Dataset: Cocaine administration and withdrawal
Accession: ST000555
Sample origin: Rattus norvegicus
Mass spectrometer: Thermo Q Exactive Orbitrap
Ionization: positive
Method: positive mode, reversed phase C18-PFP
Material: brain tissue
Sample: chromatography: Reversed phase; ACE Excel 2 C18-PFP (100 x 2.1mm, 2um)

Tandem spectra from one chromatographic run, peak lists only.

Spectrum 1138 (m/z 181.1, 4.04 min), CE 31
134.1 = 100.0 | 133.1 = 62.4 | 149.0 = 37.7 | 135.1 = 22.6 | 163.1 = 8.2 | 162.1 = 5.0

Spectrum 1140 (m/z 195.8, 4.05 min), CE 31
164.0 = 100.0 | 163.2 = 27.7 | 151.1 = 17.6 | 134.1 = 13.8 | 135.1 = 12.5 | 177.1 = 10.2 | 178.0 = 9.5 | 150.1 = 4.3 | 167.0 = 4.0

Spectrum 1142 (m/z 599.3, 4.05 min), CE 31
582.3 = 100.0 | 273.5 = 29.5 | 251.7 = 28.3 | 568.9 = 25.9 | 546.8 = 21.9 | 221.1 = 18.4 | 295.7 = 17.3 | 229.5 = 17.2 | 243.0 = 10.0 | 581.6 = 9.6

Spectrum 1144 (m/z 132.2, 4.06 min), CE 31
86.1 = 100.0

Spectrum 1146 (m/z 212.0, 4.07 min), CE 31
195.2 = 100.0 | 193.1 = 20.6 | 194.3 = 17.3 | 149.2 = 7.7 | 151.1 = 6.9 | 179.0 = 4.5 | 165.1 = 4.2

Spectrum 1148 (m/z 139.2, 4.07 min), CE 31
69.1 = 100.0 | 121.1 = 41.5 | 83.1 = 10.6 | 95.2 = 6.5 | 139.2 = 5.4 | 97.2 = 4.9

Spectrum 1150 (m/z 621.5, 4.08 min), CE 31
604.4 = 100.0 | 590.9 = 34.8 | 568.9 = 33.5 | 251.6 = 27.1 | 221.1 = 26.4 | 273.5 = 24.7 | 229.5 = 24.2 | 295.6 = 19.0 | 265.1 = 14.9 | 317.6 = 11.4

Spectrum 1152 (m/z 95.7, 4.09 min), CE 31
67.2 = 100.0 | 77.4 = 31.4 | 68.2 = 28.4 | 63.1 = 26.9 | 79.1 = 10.9 | 95.3 = 8.3

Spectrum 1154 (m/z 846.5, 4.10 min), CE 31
538.1 = 100.0 | 637.2 = 82.0 | 834.2 = 54.7 | 776.8 = 32.8 | 830.2 = 27.3 | 835.3 = 26.2 | 801.0 = 25.1 | 832.8 = 25.0 | 693.5 = 24.2 | 723.2 = 24.0

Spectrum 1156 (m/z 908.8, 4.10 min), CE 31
840.7 = 100.0 | 834.7 = 47.3 | 538.0 = 22.1 | 738.4 = 18.0 | 707.2 = 17.8 | 636.9 = 14.7 | 795.0 = 14.5 | 739.1 = 10.2 | 579.2 = 6.9 | 723.5 = 5.7

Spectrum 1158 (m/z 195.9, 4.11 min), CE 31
163.9 = 100.0 | 134.1 = 86.1 | 135.1 = 40.8 | 163.2 = 14.1 | 177.1 = 7.3 | 178.1 = 5.4 | 136.1 = 5.2

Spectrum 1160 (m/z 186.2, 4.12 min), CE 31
169.1 = 100.0 | 167.1 = 88.4 | 110.1 = 65.5 | 168.3 = 48.4 | 157.1 = 22.6 | 123.2 = 18.3 | 150.9 = 16.7 | 139.1 = 14.6 | 170.1 = 11.3 | 155.1 = 10.9

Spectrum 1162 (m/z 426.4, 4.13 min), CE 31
380.3 = 100.0 | 381.3 = 23.4 | 382.3 = 14.6 | 324.2 = 8.9

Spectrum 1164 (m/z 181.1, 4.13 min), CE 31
134.1 = 100.0 | 133.2 = 62.1 | 149.0 = 28.9 | 135.1 = 21.4 | 163.0 = 6.5 | 162.0 = 4.4

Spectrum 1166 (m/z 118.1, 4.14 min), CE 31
72.1 = 100.0

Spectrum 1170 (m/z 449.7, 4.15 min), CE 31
438.3 = 100.0 | 404.3 = 32.0 | 432.4 = 8.0 | 406.4 = 6.4

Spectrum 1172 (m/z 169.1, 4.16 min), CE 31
150.1 = 100.0 | 151.1 = 99.6 | 137.0 = 53.6 | 141.2 = 22.4 | 123.1 = 8.4 | 136.3 = 4.5

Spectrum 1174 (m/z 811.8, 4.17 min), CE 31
745.7 = 100.0 | 745.1 = 65.9 | 795.5 = 26.5 | 494.8 = 22.7 | 681.2 = 18.2 | 801.8 = 17.8 | 643.8 = 15.8 | 739.8 = 14.0 | 746.6 = 13.0 | 799.7 = 12.0

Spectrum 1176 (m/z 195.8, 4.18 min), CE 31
163.9 = 100.0 | 134.1 = 10.1 | 178.1 = 7.8 | 177.0 = 7.2 | 135.2 = 6.0 | 151.1 = 5.2

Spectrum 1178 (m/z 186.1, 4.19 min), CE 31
167.1 = 100.0 | 110.0 = 91.6 | 169.1 = 47.8 | 168.2 = 37.1 | 153.1 = 30.3 | 157.1 = 17.7 | 86.2 = 15.5 | 155.2 = 14.0 | 139.1 = 13.5 | 149.3 = 11.5

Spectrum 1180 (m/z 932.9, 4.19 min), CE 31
864.7 = 100.0 | 738.6 = 52.6 | 858.8 = 44.2 | 637.1 = 28.5 | 538.1 = 22.3 | 707.3 = 19.2 | 795.0 = 12.2 | 660.5 = 5.4 | 739.5 = 5.2

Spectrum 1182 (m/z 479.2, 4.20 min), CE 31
467.6 = 100.0

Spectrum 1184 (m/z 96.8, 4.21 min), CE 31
79.1 = 100.0 | 69.2 = 88.4 | 55.2 = 87.7 | 70.3 = 5.7 | 67.3 = 5.3

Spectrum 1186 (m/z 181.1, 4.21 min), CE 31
134.1 = 100.0 | 133.1 = 58.2 | 149.0 = 30.3 | 135.1 = 22.1 | 163.1 = 7.1 | 162.0 = 4.2

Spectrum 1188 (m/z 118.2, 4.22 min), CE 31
72.1 = 100.0

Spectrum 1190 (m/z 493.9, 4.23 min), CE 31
482.3 = 100.0

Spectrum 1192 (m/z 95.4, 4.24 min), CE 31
67.1 = 100.0 | 69.3 = 29.2 | 68.1 = 12.4 | 95.4 = 4.7

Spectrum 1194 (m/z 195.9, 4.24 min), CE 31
163.9 = 100.0 | 179.1 = 6.4 | 178.1 = 6.3 | 177.1 = 5.4 | 151.1 = 4.1

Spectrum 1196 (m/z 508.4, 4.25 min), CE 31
497.0 = 100.0

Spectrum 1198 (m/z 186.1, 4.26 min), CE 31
167.0 = 100.0 | 110.1 = 82.4 | 169.0 = 69.3 | 168.2 = 53.7 | 157.0 = 23.7 | 139.1 = 21.6 | 141.1 = 15.7 | 123.2 = 15.6 | 149.2 = 13.8 | 153.0 = 12.9

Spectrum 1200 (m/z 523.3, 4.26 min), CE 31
511.7 = 100.0 | 335.2 = 5.0 | 305.8 = 4.2 | 229.6 = 4.1

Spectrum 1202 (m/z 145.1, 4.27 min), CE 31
85.1 = 100.0 | 127.1 = 71.5 | 99.1 = 10.0 | 101.1 = 6.8 | 117.2 = 6.1 | 86.1 = 5.9 | 103.2 = 5.4 | 126.3 = 4.9

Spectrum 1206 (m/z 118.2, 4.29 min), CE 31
72.1 = 100.0

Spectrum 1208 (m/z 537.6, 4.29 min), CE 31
526.3 = 100.0 | 305.8 = 6.8 | 520.2 = 6.7 | 518.8 = 6.6 | 334.9 = 6.5 | 251.6 = 4.8 | 502.8 = 4.7 | 281.1 = 4.5 | 349.8 = 4.5 | 320.5 = 4.3

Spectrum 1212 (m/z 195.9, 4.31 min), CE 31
164.0 = 100.0 | 163.2 = 11.4 | 177.1 = 9.8 | 178.1 = 9.8 | 151.0 = 6.7 | 154.1 = 4.7 | 179.1 = 4.5

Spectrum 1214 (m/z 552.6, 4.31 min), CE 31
541.0 = 100.0 | 273.5 = 7.0 | 335.1 = 6.6 | 532.1 = 6.6 | 251.6 = 6.1 | 221.1 = 5.9 | 305.8 = 5.8 | 320.5 = 5.7 | 229.6 = 5.4 | 349.8 = 5.3

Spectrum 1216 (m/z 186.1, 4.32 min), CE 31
167.1 = 100.0 | 169.0 = 86.3 | 110.2 = 64.5 | 168.2 = 46.8 | 157.1 = 19.1 | 153.1 = 16.3 | 139.2 = 14.9 | 123.2 = 14.9 | 170.1 = 12.0 | 141.1 = 11.9

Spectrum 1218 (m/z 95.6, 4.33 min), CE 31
67.1 = 100.0 | 95.3 = 8.4

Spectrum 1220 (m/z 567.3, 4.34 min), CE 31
555.7 = 100.0 | 251.8 = 8.7 | 546.9 = 8.1 | 320.4 = 7.7 | 305.9 = 7.5 | 221.1 = 7.0 | 335.2 = 6.9 | 273.5 = 6.7 | 349.8 = 6.5 | 532.1 = 6.1

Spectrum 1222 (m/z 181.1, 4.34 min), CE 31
134.1 = 100.0 | 133.2 = 60.7 | 135.1 = 24.7 | 149.0 = 24.2 | 163.1 = 12.0 | 132.3 = 5.6 | 162.0 = 5.2

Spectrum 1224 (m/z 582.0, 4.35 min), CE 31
570.3 = 100.0 | 251.7 = 12.8 | 561.4 = 11.7 | 221.1 = 10.0 | 349.9 = 9.6 | 229.7 = 9.6 | 320.5 = 9.5 | 291.2 = 8.9 | 273.6 = 8.9 | 295.7 = 8.8

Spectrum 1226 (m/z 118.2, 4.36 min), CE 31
72.1 = 100.0

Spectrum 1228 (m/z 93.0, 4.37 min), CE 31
75.1 = 100.0 | 61.1 = 71.4 | 62.3 = 59.7 | 81.1 = 35.1 | 77.2 = 17.7

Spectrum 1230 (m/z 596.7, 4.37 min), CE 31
585.2 = 100.0 | 349.9 = 12.1 | 320.5 = 11.0 | 273.6 = 10.7 | 229.6 = 10.7 | 221.1 = 10.4 | 335.3 = 10.4 | 295.6 = 9.8 | 561.5 = 9.2 | 305.9 = 9.2

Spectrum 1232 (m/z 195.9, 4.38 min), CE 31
163.9 = 100.0 | 178.0 = 5.4 | 177.1 = 5.0 | 151.1 = 4.5

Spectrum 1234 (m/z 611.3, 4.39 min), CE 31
599.7 = 100.0 | 590.7 = 21.6 | 251.7 = 21.2 | 221.2 = 20.6 | 576.1 = 19.4 | 305.8 = 18.1 | 273.9 = 17.9 | 229.6 = 16.3 | 285.6 = 16.2 | 300.2 = 15.2

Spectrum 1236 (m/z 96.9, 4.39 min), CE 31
69.2 = 100.0 | 55.1 = 89.9 | 79.2 = 75.5 | 68.6 = 14.1 | 67.1 = 6.1

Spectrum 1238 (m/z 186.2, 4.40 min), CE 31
167.0 = 100.0 | 110.1 = 82.5 | 169.1 = 75.6 | 168.3 = 54.4 | 158.1 = 35.8 | 157.1 = 23.3 | 153.1 = 23.0 | 139.1 = 17.5 | 154.0 = 16.6 | 149.1 = 14.9

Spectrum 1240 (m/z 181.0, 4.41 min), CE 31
134.1 = 100.0 | 133.2 = 64.0 | 135.1 = 26.6 | 149.0 = 22.9 | 163.0 = 11.0 | 162.0 = 5.0

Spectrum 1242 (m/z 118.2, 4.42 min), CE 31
72.1 = 100.0

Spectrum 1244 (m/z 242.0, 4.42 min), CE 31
225.1 = 100.0

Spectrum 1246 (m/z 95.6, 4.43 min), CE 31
67.1 = 100.0 | 63.1 = 15.6 | 55.3 = 13.0

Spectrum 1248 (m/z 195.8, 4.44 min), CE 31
164.0 = 100.0 | 151.1 = 75.5 | 163.2 = 36.8 | 177.1 = 16.5 | 178.1 = 11.9 | 167.1 = 7.8 | 154.2 = 6.8 | 105.1 = 6.8 | 152.1 = 6.5 | 150.4 = 6.1

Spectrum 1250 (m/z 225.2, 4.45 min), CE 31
133.1 = 100.0 | 207.1 = 50.0 | 161.1 = 41.8 | 174.1 = 18.7 | 165.1 = 11.1 | 134.2 = 8.1 | 208.2 = 6.4 | 119.1 = 6.1 | 189.2 = 5.7 | 162.3 = 5.2

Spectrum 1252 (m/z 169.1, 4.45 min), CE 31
150.1 = 100.0 | 151.1 = 88.9 | 137.0 = 64.5 | 141.1 = 18.9 | 123.1 = 7.9 | 136.2 = 6.0 | 152.1 = 4.1

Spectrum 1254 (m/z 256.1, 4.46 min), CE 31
237.2 = 100.0 | 238.1 = 38.9 | 223.0 = 34.3 | 239.1 = 32.7 | 227.1 = 29.7 | 213.1 = 24.0 | 211.0 = 22.2 | 209.0 = 20.2 | 225.1 = 18.9 | 223.9 = 18.4

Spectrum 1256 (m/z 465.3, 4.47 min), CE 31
447.2 = 100.0 | 446.3 = 68.4 | 287.2 = 51.1 | 288.2 = 42.6 | 421.4 = 33.3 | 419.1 = 33.0 | 420.1 = 29.0 | 315.2 = 28.8 | 418.2 = 26.7 | 448.4 = 22.6

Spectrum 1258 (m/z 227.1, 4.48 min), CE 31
134.2 = 100.0 | 133.2 = 71.4 | 208.1 = 63.4 | 209.1 = 59.7 | 162.2 = 51.0 | 175.2 = 25.9 | 161.2 = 25.7 | 174.2 = 12.7 | 166.1 = 11.0 | 190.1 = 7.2

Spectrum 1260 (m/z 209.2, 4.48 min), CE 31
134.1 = 100.0 | 135.1 = 25.5 | 133.3 = 13.2

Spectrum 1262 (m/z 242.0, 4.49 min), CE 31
225.1 = 100.0
